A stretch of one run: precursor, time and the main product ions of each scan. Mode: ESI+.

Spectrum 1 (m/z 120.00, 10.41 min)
(50.015 120)  (51.023 130)  (53.003 182)  (53.039 261)  (55.018 143)  (55.055 899)  (58.029 96)  (58.065 261)  (59.073 199)  (60.045 420)  (62.929 77)  (63.023 93)  (65.039 413)  (67.054 535)  (69.034 105)  (69.070 999)  (71.049 82)  (73.065 153)  (79.059 557)  (81.077 338)  (83.093 169)  (91.059 578)  (92.055 474)  (93.074 140)  (94.069 386)  (95.053 274)  (95.090 152)  (96.049 134)  (97.068 79)  (100.079 172)  (103.057 92)  (105.046 198)  (105.071 204)  (109.052 115)  (110.060 99)  (118.086 132)

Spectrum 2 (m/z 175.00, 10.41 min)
(51.023 23)  (53.039 55)  (55.055 294)  (56.050 22)  (65.039 35)  (67.054 25)  (77.041 24)  (79.059 73)  (81.077 216)  (83.093 388)  (84.096 24)  (91.059 39)  (93.074 22)  (95.054 39)  (96.085 25)  (98.100 999)  (99.103 65)  (100.116 32)  (105.071 24)  (107.087 23)  (114.091 175)  (116.107 366)  (117.110 26)

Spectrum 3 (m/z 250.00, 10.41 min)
(51.023 192)  (53.039 391)  (55.018 190)  (55.055 376)  (59.061 999)  (65.039 510)  (67.054 290)  (71.049 205)  (77.041 333)  (79.059 525)  (81.077 440)  (83.057 190)  (91.059 852)  (93.074 287)  (95.053 580)  (95.090 238)  (97.068 218)  (99.047 319)  (105.046 282)  (105.071 273)  (107.087 265)  (109.065 311)  (111.044 226)  (113.060 191)  (114.091 284)  (115.054 460)  (119.086 228)  (121.101 200)  (123.080 269)  (128.062 248)  (133.101 191)  (135.080 186)  (149.096 183)  (150.046 201)  (196.170 192)  (225.055 197)

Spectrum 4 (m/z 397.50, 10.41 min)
(53.039 20)  (55.018 26)  (55.055 42)  (59.061 999)  (60.064 21)  (65.039 22)  (67.054 41)  (77.041 22)  (79.059 56)  (81.077 39)  (83.057 22)  (87.050 34)  (89.066 311)  (91.059 78)  (93.074 26)  (95.053 33)  (99.047 21)  (105.071 34)  (109.065 21)  (115.054 29)  (128.062 20)  (133.086 380)  (134.089 24)  (177.112 197)  (198.185 35)  (221.138 43)

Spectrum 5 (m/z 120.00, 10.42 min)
(50.016 165)  (51.023 165)  (53.003 173)  (53.039 264)  (55.018 135)  (55.055 999)  (57.034 77)  (58.029 83)  (58.065 312)  (59.073 187)  (60.045 410)  (62.929 96)  (63.023 96)  (65.039 411)  (67.054 566)  (69.034 110)  (69.070 893)  (71.049 82)  (73.065 130)  (79.059 588)  (81.077 375)  (83.093 183)  (91.059 602)  (92.055 472)  (93.074 153)  (94.069 406)  (95.053 273)  (95.090 173)  (96.049 139)  (100.079 180)  (103.057 92)  (105.046 169)  (105.071 216)  (109.052 114)  (110.060 100)  (118.086 147)

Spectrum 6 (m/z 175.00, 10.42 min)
(51.023 27)  (53.003 24)  (53.039 64)  (55.055 335)  (56.050 31)  (65.039 43)  (67.054 27)  (69.070 22)  (77.041 32)  (79.059 95)  (81.077 219)  (83.093 444)  (84.096 29)  (91.059 46)  (93.074 25)  (95.054 37)  (95.090 22)  (96.085 39)  (97.068 21)  (98.100 999)  (99.103 62)  (100.116 32)  (105.046 22)  (105.071 28)  (107.087 28)  (109.101 21)  (114.091 339)  (115.095 21)  (116.107 364)  (117.110 23)

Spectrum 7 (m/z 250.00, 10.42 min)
(51.023 188)  (53.039 424)  (55.018 186)  (55.055 392)  (59.061 999)  (65.039 547)  (67.054 325)  (71.049 187)  (77.041 336)  (79.059 554)  (81.077 468)  (83.057 213)  (83.093 180)  (91.059 886)  (93.074 285)  (95.053 647)  (95.090 272)  (97.068 234)  (99.047 302)  (105.046 303)  (105.071 313)  (107.087 293)  (109.065 330)  (111.044 242)  (113.060 211)  (114.091 414)  (115.054 486)  (119.086 253)  (121.101 233)  (123.080 285)  (128.062 265)  (133.101 217)  (135.080 220)  (149.096 189)  (150.047 183)  (196.170 294)

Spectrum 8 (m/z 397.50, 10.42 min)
(55.018 27)  (55.055 38)  (59.061 999)  (60.064 21)  (67.054 36)  (77.041 22)  (79.059 51)  (81.077 36)  (83.057 24)  (87.050 32)  (89.066 320)  (91.059 75)  (93.074 25)  (95.053 34)  (99.047 20)  (100.115 21)  (105.071 38)  (115.054 27)  (128.062 21)  (133.086 391)  (134.089 26)  (177.112 204)  (198.185 32)  (221.138 41)

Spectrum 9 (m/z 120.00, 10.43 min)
(50.016 173)  (51.023 192)  (53.003 159)  (53.039 285)  (55.018 143)  (55.055 999)  (57.034 92)  (58.029 95)  (58.065 311)  (59.073 203)  (60.045 426)  (62.929 97)  (63.023 96)  (65.039 449)  (67.054 610)  (69.034 120)  (69.070 858)  (71.049 102)  (73.065 133)  (79.059 634)  (81.077 369)  (83.093 165)  (91.059 656)  (92.055 418)  (93.074 166)  (94.069 374)  (95.053 303)  (95.090 179)  (96.049 154)  (100.079 191)  (103.057 90)  (105.046 204)  (105.071 247)  (110.060 99)  (114.091 91)  (118.086 162)

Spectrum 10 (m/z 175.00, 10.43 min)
(51.023 40)  (53.003 25)  (53.039 73)  (55.055 423)  (56.050 32)  (65.039 46)  (67.054 39)  (69.070 27)  (77.041 43)  (79.059 132)  (81.077 252)  (83.093 535)  (84.096 29)  (91.059 52)  (93.074 35)  (95.054 52)  (95.090 23)  (96.085 72)  (97.068 28)  (98.100 999)  (99.103 62)  (100.116 38)  (105.046 28)  (105.071 31)  (107.087 38)  (109.065 28)  (109.101 20)  (114.091 628)  (115.095 40)  (116.107 369)  (117.110 23)  (119.086 21)  (123.081 24)  (134.096 20)

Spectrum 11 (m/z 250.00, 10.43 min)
(53.039 384)  (55.018 206)  (55.055 411)  (59.061 999)  (65.039 542)  (67.054 308)  (71.049 191)  (77.041 317)  (79.059 556)  (81.077 424)  (83.057 207)  (83.093 195)  (91.059 876)  (93.074 288)  (95.053 619)  (95.090 271)  (97.068 211)  (99.047 309)  (105.046 271)  (105.071 287)  (107.087 307)  (109.065 342)  (109.101 189)  (111.044 220)  (113.060 225)  (114.091 528)  (115.054 466)  (119.086 243)  (121.065 186)  (121.101 209)  (123.080 279)  (128.062 269)  (133.101 187)  (135.080 221)  (149.096 200)  (196.170 383)

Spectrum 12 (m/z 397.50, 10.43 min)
(55.018 27)  (55.055 40)  (59.061 999)  (60.064 24)  (67.054 36)  (77.041 21)  (79.059 56)  (81.077 36)  (83.057 23)  (87.050 27)  (89.066 251)  (91.059 75)  (93.074 25)  (95.053 37)  (105.071 35)  (109.065 20)  (115.054 27)  (128.062 21)  (133.086 313)  (134.089 20)  (177.112 168)  (198.185 27)  (221.138 33)

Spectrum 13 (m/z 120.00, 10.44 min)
(50.016 204)  (51.023 199)  (53.003 175)  (53.039 320)  (55.018 160)  (55.055 999)  (58.029 123)  (58.065 334)  (59.073 196)  (60.045 467)  (62.929 116)  (63.023 106)  (65.039 435)  (67.054 646)  (69.034 106)  (69.070 806)  (71.049 123)  (73.065 117)  (79.059 726)  (81.077 409)  (83.093 163)  (91.059 677)  (92.055 404)  (93.074 155)  (94.069 425)  (95.054 307)  (95.090 212)  (96.049 140)  (97.068 100)  (100.079 195)  (105.046 201)  (105.071 209)  (109.052 94)  (110.060 106)  (114.091 107)  (118.086 167)

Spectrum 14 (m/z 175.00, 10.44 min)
(51.023 39)  (53.003 32)  (53.039 82)  (55.055 450)  (56.050 29)  (56.058 22)  (65.039 48)  (67.054 43)  (69.070 46)  (77.041 57)  (79.059 157)  (81.077 218)  (83.093 611)  (84.096 40)  (91.059 69)  (93.074 36)  (95.054 56)  (95.090 30)  (96.085 110)  (97.068 37)  (98.100 926)  (99.103 57)  (100.116 44)  (105.046 28)  (105.071 35)  (107.087 42)  (109.065 28)  (109.101 26)  (114.091 999)  (115.095 64)  (116.107 298)  (119.086 26)  (121.101 22)  (123.081 22)  (134.096 24)  (168.175 24)

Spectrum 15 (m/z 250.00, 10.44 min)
(53.039 410)  (55.018 197)  (55.055 428)  (59.061 999)  (65.039 544)  (67.054 306)  (71.049 193)  (77.041 328)  (79.059 537)  (81.077 434)  (83.057 202)  (83.093 223)  (91.059 835)  (93.074 280)  (95.053 570)  (95.090 239)  (97.068 235)  (99.047 293)  (105.046 280)  (105.071 287)  (107.087 301)  (109.065 323)  (109.101 180)  (111.044 230)  (113.060 199)  (114.091 632)  (115.054 437)  (119.086 224)  (121.065 200)  (121.101 216)  (123.080 285)  (128.062 245)  (135.080 198)  (149.096 184)  (196.170 466)  (210.185 180)

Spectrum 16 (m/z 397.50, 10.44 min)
(55.018 26)  (55.055 38)  (59.061 999)  (60.064 24)  (67.054 37)  (79.059 58)  (81.077 40)  (83.057 22)  (87.050 21)  (89.066 201)  (91.059 80)  (93.074 24)  (95.054 36)  (99.048 21)  (100.116 24)  (105.071 37)  (109.065 20)  (115.054 28)  (128.062 22)  (133.086 262)  (177.112 132)  (198.185 25)  (221.139 30)

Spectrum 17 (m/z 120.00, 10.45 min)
(50.015 204)  (51.023 199)  (53.003 182)  (53.039 307)  (55.018 159)  (55.055 999)  (58.029 126)  (58.065 320)  (59.073 208)  (60.045 446)  (63.023 91)  (65.039 424)  (67.054 604)  (69.034 125)  (69.070 824)  (71.049 92)  (73.065 115)  (79.059 720)  (81.077 362)  (83.093 173)  (91.059 613)  (92.055 370)  (93.074 164)  (94.069 483)  (95.053 323)  (95.090 186)  (96.049 139)  (97.068 99)  (100.079 222)  (103.057 92)  (105.046 202)  (105.071 216)  (109.052 91)  (110.060 95)  (114.091 129)  (118.086 164)

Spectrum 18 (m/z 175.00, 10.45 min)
(51.023 30)  (53.003 21)  (53.039 56)  (55.055 354)  (65.039 38)  (67.054 32)  (69.070 35)  (77.041 43)  (79.059 138)  (81.077 144)  (83.093 475)  (84.096 33)  (91.059 44)  (93.074 31)  (95.053 42)  (95.090 21)  (96.085 107)  (97.068 33)  (98.100 555)  (99.103 36)  (100.115 31)  (105.046 24)  (105.071 28)  (107.087 25)  (114.091 999)  (115.095 61)  (116.107 192)  (121.101 21)  (123.080 22)  (168.175 22)

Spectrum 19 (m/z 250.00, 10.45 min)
(51.023 235)  (53.039 494)  (55.018 231)  (55.055 542)  (59.061 999)  (65.039 641)  (67.054 366)  (71.049 222)  (77.041 393)  (79.059 656)  (81.077 442)  (83.057 240)  (83.093 253)  (91.059 985)  (93.074 314)  (95.053 671)  (95.090 298)  (97.068 261)  (99.047 308)  (105.046 348)  (105.071 313)  (107.087 319)  (109.065 368)  (111.044 231)  (113.060 240)  (114.091 835)  (115.054 525)  (119.086 255)  (121.065 213)  (121.101 236)  (123.080 304)  (128.062 298)  (133.101 218)  (135.080 215)  (196.170 580)  (210.185 272)

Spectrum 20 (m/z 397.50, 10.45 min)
(53.039 20)  (55.018 28)  (55.055 39)  (59.061 999)  (60.064 22)  (65.039 24)  (67.054 40)  (79.059 63)  (81.077 40)  (83.057 25)  (89.066 137)  (91.059 86)  (93.074 29)  (95.053 42)  (99.047 20)  (100.116 21)  (105.071 41)  (109.065 23)  (115.054 30)  (128.062 24)  (133.086 176)  (177.112 83)

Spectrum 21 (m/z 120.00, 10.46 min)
(50.016 205)  (51.023 185)  (53.003 151)  (53.039 313)  (55.018 151)  (55.055 999)  (58.029 100)  (58.065 328)  (59.073 230)  (60.045 476)  (62.929 128)  (63.023 95)  (63.929 95)  (65.039 418)  (67.054 666)  (69.034 116)  (69.070 813)  (71.049 93)  (73.065 98)  (79.059 911)  (81.077 363)  (83.093 180)  (91.059 667)  (92.055 342)  (93.074 180)  (94.069 514)  (95.053 344)  (95.090 179)  (96.049 153)  (96.085 104)  (100.079 176)  (105.046 234)  (105.071 227)  (110.060 139)  (114.091 160)  (118.086 186)

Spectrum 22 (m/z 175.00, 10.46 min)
(51.023 29)  (53.003 23)  (53.039 50)  (55.055 301)  (65.039 33)  (67.054 27)  (69.070 31)  (77.041 45)  (79.059 130)  (81.077 88)  (83.093 397)  (84.096 28)  (91.059 36)  (95.053 41)  (96.085 109)  (97.068 27)  (98.100 343)  (99.103 21)  (100.116 23)  (105.046 22)  (105.071 22)  (107.087 21)  (114.091 999)  (115.095 64)  (116.107 123)

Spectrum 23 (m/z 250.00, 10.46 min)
(53.039 479)  (55.018 235)  (55.055 550)  (59.061 975)  (65.039 608)  (67.054 350)  (77.041 393)  (79.059 688)  (81.077 479)  (83.057 226)  (83.093 299)  (91.059 990)  (93.074 325)  (95.053 714)  (95.090 313)  (96.085 232)  (97.068 260)  (99.047 324)  (105.046 338)  (105.071 346)  (107.087 347)  (109.065 374)  (111.044 250)  (113.060 251)  (114.091 999)  (115.054 544)  (119.086 286)  (121.065 233)  (121.101 259)  (123.080 312)  (128.062 306)  (133.101 224)  (135.080 241)  (149.096 221)  (196.170 720)  (210.185 352)

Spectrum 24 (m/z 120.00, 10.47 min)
(50.016 191)  (51.023 174)  (53.003 155)  (53.039 331)  (55.018 156)  (55.055 999)  (58.029 113)  (58.065 329)  (59.073 225)  (60.045 483)  (62.929 90)  (65.039 520)  (67.054 645)  (69.034 114)  (69.070 788)  (71.049 101)  (73.065 96)  (77.041 93)  (79.059 939)  (81.077 343)  (83.093 165)  (91.059 687)  (92.055 372)  (93.074 181)  (94.069 550)  (95.053 368)  (95.090 171)  (96.049 168)  (96.085 113)  (97.068 118)  (100.079 236)  (105.046 234)  (105.071 246)  (110.060 129)  (114.091 140)  (118.086 189)

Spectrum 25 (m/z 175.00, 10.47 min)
(51.023 22)  (53.039 40)  (55.055 257)  (65.039 24)  (67.054 20)  (69.070 33)  (77.041 38)  (79.059 119)  (81.077 68)  (83.093 384)  (84.096 23)  (91.059 33)  (93.074 21)  (95.053 33)  (96.085 117)  (97.068 29)  (98.100 246)  (105.046 21)  (114.091 999)  (115.095 61)  (116.107 90)

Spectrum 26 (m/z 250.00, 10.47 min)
(51.023 202)  (53.039 456)  (55.018 214)  (55.055 497)  (59.061 933)  (65.039 535)  (67.054 326)  (71.049 205)  (77.041 362)  (79.059 609)  (81.077 373)  (83.057 216)  (83.093 292)  (91.059 928)  (93.074 314)  (95.053 625)  (95.090 256)  (96.085 255)  (97.068 262)  (99.047 283)  (105.046 321)  (105.071 306)  (107.087 299)  (109.065 342)  (111.044 210)  (113.060 219)  (114.091 999)  (115.054 523)  (119.086 256)  (121.101 240)  (123.080 293)  (128.062 277)  (135.080 207)  (149.096 196)  (196.170 787)  (210.185 417)

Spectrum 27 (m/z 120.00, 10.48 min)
(50.016 245)  (51.023 220)  (53.003 179)  (53.039 334)  (55.018 164)  (55.055 999)  (58.029 125)  (58.065 348)  (59.073 245)  (60.045 533)  (62.929 139)  (63.023 101)  (63.929 103)  (65.039 457)  (67.054 614)  (69.034 112)  (69.070 781)  (79.059 922)  (81.077 351)  (83.093 152)  (91.059 661)  (92.055 300)  (93.074 145)  (94.069 571)  (95.053 388)  (95.090 177)  (96.049 168)  (96.085 127)  (97.068 102)  (100.079 219)  (103.057 98)  (105.046 253)  (105.071 227)  (110.060 101)  (114.091 166)  (118.086 185)

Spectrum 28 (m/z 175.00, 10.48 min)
(51.023 20)  (53.039 36)  (55.055 233)  (65.039 23)  (67.054 21)  (69.070 32)  (77.041 36)  (79.059 113)  (81.077 55)  (83.093 342)  (84.096 20)  (91.059 27)  (95.053 32)  (96.085 103)  (97.068 27)  (98.100 181)  (105.046 21)  (114.091 999)  (115.095 63)  (116.107 70)

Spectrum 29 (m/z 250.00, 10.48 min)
(53.039 487)  (55.018 237)  (55.055 506)  (59.061 928)  (65.039 599)  (67.054 378)  (71.049 219)  (77.041 419)  (79.059 638)  (81.077 406)  (83.057 207)  (83.093 278)  (91.059 985)  (93.074 344)  (95.053 658)  (95.090 270)  (96.085 236)  (97.068 276)  (99.047 297)  (105.046 356)  (105.071 307)  (107.087 346)  (109.065 370)  (113.060 228)  (114.091 999)  (115.054 567)  (119.086 278)  (121.101 240)  (123.080 304)  (128.062 301)  (128.107 211)  (133.101 213)  (135.080 213)  (149.096 217)  (196.170 805)  (210.185 475)

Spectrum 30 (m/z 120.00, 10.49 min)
(50.015 238)  (51.023 213)  (53.003 192)  (53.039 312)  (55.018 175)  (55.055 933)  (58.029 110)  (58.065 339)  (59.073 240)  (60.045 490)  (62.929 134)  (63.023 95)  (65.039 411)  (67.054 669)  (68.050 95)  (69.034 127)  (69.070 692)  (77.041 97)  (79.059 999)  (81.077 354)  (83.093 143)  (91.059 719)  (92.055 303)  (93.074 165)  (94.069 606)  (95.053 356)  (95.090 172)  (96.049 152)  (96.085 139)  (97.068 121)  (100.079 184)  (105.046 236)  (105.071 253)  (110.060 98)  (114.091 162)  (118.086 184)

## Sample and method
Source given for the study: Air samples (PM2.5)
Mass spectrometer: Q Exactive HF-X
Extract: water (water-soluble organic compounds)
Material: PM2.5 air particulate
Study: MCOH LC-Orbitrap HRMS ESI+ WSOC Dataset
MassIVE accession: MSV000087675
